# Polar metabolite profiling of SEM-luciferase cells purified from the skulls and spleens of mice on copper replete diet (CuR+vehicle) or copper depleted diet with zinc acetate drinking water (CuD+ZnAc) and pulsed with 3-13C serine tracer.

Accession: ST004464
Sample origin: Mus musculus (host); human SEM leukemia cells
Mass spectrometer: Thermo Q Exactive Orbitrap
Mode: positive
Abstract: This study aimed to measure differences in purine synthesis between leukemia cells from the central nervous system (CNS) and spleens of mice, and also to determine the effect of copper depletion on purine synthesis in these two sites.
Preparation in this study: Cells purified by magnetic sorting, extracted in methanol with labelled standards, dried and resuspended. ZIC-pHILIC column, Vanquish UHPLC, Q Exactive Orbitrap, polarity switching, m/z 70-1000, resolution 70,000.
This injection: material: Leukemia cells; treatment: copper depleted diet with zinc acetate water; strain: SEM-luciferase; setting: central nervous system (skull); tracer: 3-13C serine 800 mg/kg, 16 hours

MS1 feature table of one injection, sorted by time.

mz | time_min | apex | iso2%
344.165 | 2.74 | 2.7e5 | -
172.152 | 2.74 | 2.3e5 | -
505.948 | 2.74 | 2.2e5 | -
359.188 | 2.74 | 2.1e5 | -
269.203 | 2.74 | 2.0e5 | -
162.058 | 2.76 | 4.7e5 | -
323.156 | 2.76 | 2.0e5 | -
229.150 | 2.78 | 7.5e5 | -
154.049 | 2.78 | 5.9e5 | -
371.173 | 2.78 | 2.3e5 | -
186.112 | 2.78 | 2.3e5 | -
150.058 | 2.78 | 2.3e5 | -
150.026 | 2.78 | 2.0e5 | -
304.200 | 2.80 | 5.3e5 | -
254.153 | 2.80 | 4.8e5 | -
136.039 | 2.80 | 3.0e5 | -
384.291 | 2.80 | 2.3e5 | -
190.107 | 2.80 | 2.1e5 | -
458.281 | 2.80 | 2.0e5 | -
170.092 | 2.82 | 1.3e6 | -
98.071 | 2.82 | 1.1e6 | -
85.076 | 2.82 | 9.9e5 | -
900.832 | 2.82 | 7.3e5 | -
910.821 | 2.82 | 5.3e5 | -
905.866 | 2.82 | 4.5e5 | -
244.148 | 2.82 | 4.2e5 | -
570.423 | 2.82 | 3.3e5 | -
194.117 | 2.82 | 3.1e5 | -
110.071 | 2.82 | 2.8e5 | -
313.131 | 2.82 | 2.5e5 | -
156.101 | 2.82 | 2.3e5 | -
518.223 | 2.82 | 2.1e5 | -
468.360 | 2.82 | 2.0e5 | -
352.289 | 2.82 | 1.9e5 | -
250.981 | 2.82 | 1.9e5 | -
748.581 | 2.82 | 1.8e5 | -
78.173 | 2.82 | 1.7e5 | -
203.061 | 2.84 | 2.5e5 | -
188.091 | 2.84 | 2.3e5 | -
136.021 | 2.84 | 2.2e5 | -
848.226 | 2.84 | 2.1e5 | -
124.039 | 2.84 | 2.0e5 | -
102.055 | 2.86 | 1.0e6 | -
250.087 | 2.86 | 8.9e5 | -
97.076 | 2.86 | 6.2e5 | -
498.849 | 2.86 | 5.5e5 | -
114.127 | 2.86 | 5.5e5 | -
148.096 | 2.86 | 3.1e5 | -
424.341 | 2.86 | 2.8e5 | -
478.924 | 2.88 | 1.4e6 | -
160.132 | 2.88 | 1.1e6 | -
868.859 | 2.88 | 1.1e6 | 29
85.028 | 2.88 | 7.4e5 | -
894.823 | 2.88 | 5.0e5 | -
486.975 | 2.88 | 4.5e5 | -
239.134 | 2.88 | 4.1e5 | -
234.129 | 2.88 | 3.3e5 | -
87.623 | 2.88 | 2.9e5 | -
614.449 | 2.88 | 2.7e5 | -
232.140 | 2.90 | 1.4e6 | -
209.100 | 2.90 | 8.4e5 | -
231.079 | 2.90 | 6.2e5 | -
445.910 | 2.90 | 4.1e5 | -
227.099 | 2.90 | 3.4e5 | -
128.070 | 2.90 | 3.1e5 | -
87.511 | 2.90 | 2.5e5 | -
790.529 | 2.90 | 2.3e5 | -
233.148 | 2.92 | 9.5e5 | -
445.927 | 2.92 | 7.0e5 | -
523.922 | 2.92 | 5.2e5 | -
837.889 | 2.92 | 4.3e5 | -
380.318 | 2.92 | 2.9e5 | -
665.430 | 2.92 | 2.8e5 | -
75.099 | 2.92 | 2.4e5 | -
371.209 | 2.94 | 2.8e5 | -
533.354 | 2.94 | 2.2e5 | -
78.174 | 2.94 | 1.7e5 | -
202.179 | 2.95 | 1.2e6 | -
85.028 | 2.95 | 9.7e5 | -
400.283 | 2.95 | 3.7e5 | -
396.177 | 2.95 | 2.3e5 | -
479.916 | 2.97 | 1.3e6 | -
173.080 | 2.97 | 7.4e5 | -
144.101 | 2.97 | 5.6e5 | -
71.049 | 2.97 | 3.8e5 | -
248.053 | 2.97 | 2.5e5 | -
111.493 | 2.97 | 2.4e5 | -
247.160 | 2.97 | 2.0e5 | -
264.071 | 2.97 | 1.9e5 | -
137.045 | 2.97 | 1.7e5 | -
147.076 | 2.99 | 1.2e6 | -
442.012 | 2.99 | 8.6e5 | -
242.095 | 2.99 | 5.4e5 | -
139.050 | 2.99 | 4.7e5 | -
412.914 | 2.99 | 4.1e5 | -
852.860 | 2.99 | 3.7e5 | -
217.101 | 2.99 | 2.9e5 | -
139.086 | 2.99 | 2.5e5 | -
90.055 | 2.99 | 2.3e5 | -
446.202 | 2.99 | 2.0e5 | -
836.886 | 3.01 | 1.3e6 | -
225.066 | 3.01 | 1.1e6 | -
232.057 | 3.01 | 5.3e5 | -
121.039 | 3.01 | 4.8e5 | -
838.885 | 3.01 | 3.5e5 | -
102.091 | 3.01 | 3.0e5 | -
349.167 | 3.01 | 2.9e5 | -
190.107 | 3.01 | 2.3e5 | -
117.102 | 3.01 | 2.0e5 | -
91.713 | 3.01 | 1.8e5 | -
750.375 | 3.03 | 4.9e5 | -
90.546 | 3.03 | 3.4e5 | -
158.117 | 3.03 | 2.9e5 | -
792.523 | 3.03 | 2.1e5 | -
253.185 | 3.03 | 2.0e5 | -
840.614 | 3.03 | 2.0e5 | -
240.097 | 3.05 | 1.1e6 | -
449.943 | 3.05 | 1.0e6 | -
258.072 | 3.05 | 3.9e5 | -
276.171 | 3.05 | 2.8e5 | -
403.096 | 3.05 | 2.1e5 | -
137.070 | 3.05 | 1.8e5 | -
445.985 | 3.07 | 1.1e6 | -
98.071 | 3.07 | 1.1e6 | -
817.902 | 3.07 | 1.0e6 | -
844.407 | 3.07 | 7.5e5 | -
491.954 | 3.07 | 6.0e5 | -
305.145 | 3.07 | 4.7e5 | -
750.511 | 3.07 | 3.5e5 | -
142.086 | 3.07 | 3.0e5 | -
577.380 | 3.07 | 2.4e5 | -
112.075 | 3.07 | 2.4e5 | -
704.488 | 3.07 | 2.3e5 | -
468.360 | 3.07 | 2.0e5 | -
489.330 | 3.07 | 1.7e5 | -
213.085 | 3.07 | 1.6e5 | -
411.922 | 3.09 | 5.2e5 | -
740.430 | 3.09 | 2.6e5 | -
614.450 | 3.09 | 2.2e5 | -
284.169 | 3.09 | 2.2e5 | -
136.021 | 3.09 | 2.1e5 | -
446.209 | 3.09 | 2.0e5 | -
301.193 | 3.09 | 1.9e5 | -
728.525 | 3.09 | 1.6e5 | -
203.102 | 3.09 | 1.6e5 | -
831.878 | 3.11 | 2.9e5 | -
869.916 | 3.11 | 2.6e5 | -
752.374 | 3.11 | 2.5e5 | -
90.065 | 3.11 | 1.4e5 | -
434.910 | 3.13 | 1.6e6 | -
90.547 | 3.13 | 4.1e5 | -
621.406 | 3.13 | 2.5e5 | -
381.152 | 3.13 | 2.0e5 | -
163.075 | 3.13 | 1.9e5 | -
450.948 | 3.13 | 1.7e5 | -
134.096 | 3.13 | 1.7e5 | -
182.080 | 3.13 | 1.6e5 | -
88.112 | 3.15 | 1.3e6 | -
445.927 | 3.15 | 7.9e5 | -
71.939 | 3.15 | 6.5e5 | -
270.095 | 3.15 | 5.7e5 | -
72.050 | 3.15 | 2.9e5 | -
428.926 | 3.15 | 2.5e5 | -
343.279 | 3.15 | 1.8e5 | -
149.070 | 3.15 | 1.7e5 | -
208.095 | 3.15 | 1.6e5 | -
151.061 | 3.15 | 1.6e5 | -
186.112 | 3.15 | 1.3e5 | -
71.938 | 3.16 | 4.9e5 | -
261.123 | 3.16 | 4.4e5 | -
72.049 | 3.16 | 2.3e5 | -
506.224 | 3.16 | 2.0e5 | -
280.153 | 3.18 | 2.4e5 | -
203.110 | 3.18 | 2.1e5 | -
158.080 | 3.18 | 1.4e5 | -
101.070 | 3.20 | 1.2e6 | -
97.076 | 3.20 | 8.8e5 | -
109.101 | 3.20 | 1.9e5 | -
437.210 | 3.20 | 1.9e5 | -
166.097 | 3.20 | 1.8e5 | -
473.249 | 3.20 | 1.7e5 | -
481.232 | 3.20 | 1.5e5 | -
384.291 | 3.20 | 1.2e5 | -
168.065 | 3.22 | 4.9e5 | -
818.900 | 3.22 | 3.9e5 | -
396.177 | 3.22 | 2.6e5 | -
150.054 | 3.22 | 2.6e5 | -
193.001 | 3.22 | 1.8e5 | -
208.168 | 3.24 | 2.4e5 | -
216.193 | 3.24 | 1.9e5 | -
159.157 | 3.24 | 1.3e5 | -
124.039 | 3.24 | 1.3e5 | -
113.070 | 3.26 | 8.6e5 | -
241.088 | 3.26 | 3.0e5 | -
156.138 | 3.26 | 1.5e5 | -
814.656 | 3.26 | 1.3e5 | -
222.119 | 3.28 | 3.3e5 | -
162.112 | 3.28 | 2.2e5 | -
132.065 | 3.28 | 1.5e5 | -
355.323 | 3.28 | 1.5e5 | -
384.204 | 3.28 | 1.5e5 | -
269.099 | 3.28 | 1.4e5 | -
186.075 | 3.30 | 2.6e5 | -
356.262 | 3.30 | 1.4e5 | -
767.545 | 3.30 | 1.4e5 | -
131.033 | 3.32 | 4.7e5 | -
831.879 | 3.32 | 1.8e5 | -
537.157 | 3.32 | 1.5e5 | -
336.009 | 3.34 | 2.2e5 | -
468.360 | 3.34 | 1.9e5 | -
235.003 | 3.34 | 1.7e5 | -
191.142 | 3.34 | 1.7e5 | -
362.141 | 3.34 | 1.4e5 | -
328.991 | 3.34 | 1.3e5 | -
98.071 | 3.36 | 1.1e6 | -
198.086 | 3.36 | 3.7e5 | -
283.069 | 3.36 | 2.2e5 | -
844.920 | 3.36 | 2.0e5 | -
283.181 | 3.38 | 2.1e5 | -
489.331 | 3.38 | 1.6e5 | -
350.141 | 3.38 | 1.5e5 | -
150.127 | 3.38 | 1.5e5 | -
205.084 | 3.39 | 4.7e5 | -
87.623 | 3.39 | 1.7e5 | -
309.215 | 3.39 | 1.7e5 | -
160.132 | 3.39 | 1.5e5 | -
127.086 | 3.41 | 7.0e5 | -
650.434 | 3.41 | 4.8e5 | -
203.061 | 3.41 | 2.2e5 | -
256.221 | 3.41 | 2.0e5 | -
324.276 | 3.41 | 2.0e5 | -
697.407 | 3.41 | 1.6e5 | -
556.407 | 3.41 | 1.5e5 | -
445.151 | 3.41 | 1.5e5 | -
736.399 | 3.41 | 1.5e5 | -
165.017 | 3.41 | 1.4e5 | -
138.054 | 3.41 | 1.4e5 | -
653.380 | 3.43 | 2.1e5 | -
304.288 | 3.43 | 1.9e5 | -
136.112 | 3.43 | 1.4e5 | -
220.103 | 3.45 | 2.5e5 | -
230.170 | 3.45 | 1.9e5 | -
461.181 | 3.45 | 1.8e5 | -
816.610 | 3.45 | 1.6e5 | -
95.060 | 3.45 | 1.5e5 | -
147.076 | 3.45 | 1.5e5 | -
421.312 | 3.45 | 1.4e5 | -
202.107 | 3.47 | 1.4e6 | -
172.060 | 3.47 | 4.5e5 | -
242.153 | 3.47 | 4.5e5 | -
186.148 | 3.47 | 1.5e5 | -
255.037 | 3.49 | 1.6e6 | -
239.171 | 3.49 | 5.6e5 | -
276.171 | 3.49 | 4.4e5 | -
137.082 | 3.49 | 2.9e5 | -
215.975 | 3.51 | 1.3e5 | -
203.110 | 3.53 | 2.1e5 | -
176.091 | 3.53 | 1.9e5 | -
299.150 | 3.53 | 1.7e5 | -
182.080 | 3.53 | 1.2e5 | -
184.096 | 3.55 | 6.0e5 | -
270.053 | 3.55 | 2.6e5 | -
150.026 | 3.55 | 2.5e5 | -
174.112 | 3.57 | 2.0e5 | -
336.009 | 3.57 | 1.9e5 | -
708.481 | 3.57 | 1.8e5 | -
297.123 | 3.57 | 1.7e5 | -
258.162 | 3.57 | 1.6e5 | -
290.259 | 3.57 | 1.4e5 | -
253.098 | 3.59 | 1.2e6 | -
215.136 | 3.59 | 5.7e5 | -
192.068 | 3.59 | 2.7e5 | -
267.188 | 3.59 | 2.6e5 | -
380.945 | 3.59 | 2.1e5 | -
126.066 | 3.59 | 1.9e5 | -
561.297 | 3.59 | 1.8e5 | -
414.028 | 3.59 | 1.7e5 | -
605.323 | 3.59 | 1.6e5 | -
420.296 | 3.59 | 1.4e5 | -
229.150 | 3.60 | 1.5e6 | -
269.203 | 3.60 | 2.3e5 | -
242.170 | 3.60 | 2.2e5 | -
506.224 | 3.60 | 1.7e5 | -
533.354 | 3.60 | 1.7e5 | -
200.091 | 3.60 | 1.5e5 | -
87.623 | 3.60 | 1.5e5 | -
254.205 | 3.60 | 1.5e5 | -
181.158 | 3.60 | 1.5e5 | -
156.101 | 3.60 | 1.5e5 | -
221.112 | 3.60 | 1.4e5 | -
751.377 | 3.60 | 1.4e5 | -
326.132 | 3.62 | 2.6e5 | -
85.076 | 3.62 | 2.0e5 | -
142.122 | 3.62 | 1.9e5 | -
285.196 | 3.62 | 1.7e5 | -
179.063 | 3.62 | 1.6e5 | -
311.210 | 3.62 | 1.2e5 | -
120.075 | 3.64 | 3.0e5 | -
330.104 | 3.64 | 1.7e5 | -
143.081 | 3.66 | 8.7e5 | -
166.093 | 3.66 | 6.3e5 | -
166.077 | 3.66 | 6.2e5 | -
593.996 | 3.66 | 5.5e5 | -
162.075 | 3.66 | 3.5e5 | -
174.075 | 3.66 | 2.7e5 | -
326.994 | 3.66 | 1.8e5 | -
234.144 | 3.66 | 1.8e5 | -
679.398 | 3.66 | 1.4e5 | -
255.037 | 3.70 | 1.3e6 | -
396.958 | 3.70 | 3.3e5 | -
121.077 | 3.70 | 3.2e5 | -
791.936 | 3.70 | 3.0e5 | -
137.082 | 3.70 | 2.7e5 | -
156.065 | 3.70 | 2.6e5 | -
97.076 | 3.70 | 2.1e5 | -
120.046 | 3.70 | 1.7e5 | -
199.143 | 3.70 | 1.4e5 | -
120.075 | 3.72 | 6.3e5 | -
158.117 | 3.72 | 3.3e5 | -
246.128 | 3.72 | 2.7e5 | -
230.153 | 3.72 | 2.6e5 | -
814.939 | 3.72 | 1.6e5 | -
269.099 | 3.72 | 1.4e5 | -
165.018 | 3.74 | 1.7e5 | -
210.041 | 3.74 | 1.5e5 | -
203.110 | 3.74 | 1.2e5 | -
138.054 | 3.76 | 2.0e5 | -
126.100 | 3.78 | 1.2e6 | -
166.078 | 3.78 | 9.2e5 | -
120.085 | 3.78 | 6.4e5 | -
207.111 | 3.78 | 4.9e5 | -
120.044 | 3.78 | 4.3e5 | -
226.079 | 3.78 | 3.4e5 | -
166.097 | 3.78 | 2.9e5 | -
119.073 | 3.78 | 2.7e5 | -
120.115 | 3.78 | 2.4e5 | -
148.075 | 3.78 | 2.2e5 | -
420.296 | 3.78 | 1.7e5 | -
117.102 | 3.78 | 1.7e5 | -
168.157 | 3.78 | 1.5e5 | -
431.359 | 3.78 | 1.4e5 | -
191.089 | 3.78 | 1.3e5 | -
146.117 | 3.80 | 1.0e6 | -
167.083 | 3.80 | 5.4e5 | -
112.039 | 3.80 | 3.1e5 | -
152.107 | 3.80 | 2.3e5 | -
120.116 | 3.80 | 2.2e5 | -
115.063 | 3.80 | 2.0e5 | -
120.088 | 3.80 | 1.9e5 | -
219.054 | 3.80 | 1.8e5 | -
158.089 | 3.80 | 1.8e5 | -
72.080 | 3.80 | 1.5e5 | -
182.080 | 3.80 | 1.5e5 | -
288.207 | 3.80 | 1.5e5 | -
315.040 | 3.80 | 1.3e5 | -
562.025 | 3.81 | 7.4e5 | -
131.049 | 3.81 | 7.2e5 | -
557.162 | 3.81 | 2.2e5 | -
86.060 | 3.81 | 1.7e5 | -
766.541 | 3.81 | 1.6e5 | -
347.092 | 3.81 | 1.5e5 | -
298.103 | 3.81 | 1.4e5 | -
179.063 | 3.81 | 1.3e5 | -
149.059 | 3.83 | 1.5e6 | -
144.080 | 3.83 | 1.1e6 | -
89.997 | 3.83 | 1.1e6 | -
89.995 | 3.83 | 8.6e5 | -
128.101 | 3.83 | 8.5e5 | -
454.108 | 3.83 | 7.0e5 | -
107.049 | 3.83 | 4.8e5 | -
334.099 | 3.83 | 4.1e5 | -
121.077 | 3.83 | 4.0e5 | -
119.068 | 3.83 | 3.2e5 | -
417.985 | 3.83 | 2.7e5 | -
358.184 | 3.83 | 2.6e5 | -
105.069 | 3.83 | 1.9e5 | -
199.116 | 3.83 | 1.9e5 | -
162.091 | 3.83 | 1.7e5 | -
156.101 | 3.83 | 1.6e5 | -
90.217 | 3.83 | 1.5e5 | -
794.538 | 3.83 | 1.5e5 | -
200.127 | 3.83 | 1.4e5 | -
393.267 | 3.85 | 5.4e5 | -
369.332 | 3.85 | 3.6e5 | -
376.240 | 3.85 | 3.5e5 | -
247.082 | 3.85 | 3.1e5 | -
121.064 | 3.85 | 2.4e5 | -
311.025 | 3.85 | 2.0e5 | -
271.067 | 3.85 | 1.7e5 | -
271.037 | 3.85 | 1.7e5 | -
798.602 | 3.85 | 1.5e5 | -
333.286 | 3.85 | 1.3e5 | -
244.148 | 3.85 | 1.3e5 | -
111.081 | 3.87 | 6.2e5 | -
120.076 | 3.87 | 5.9e5 | -
120.086 | 3.87 | 2.9e5 | -
302.184 | 3.87 | 2.1e5 | -
136.111 | 3.87 | 1.5e5 | -
355.324 | 3.87 | 1.4e5 | -
381.152 | 3.87 | 1.3e5 | -
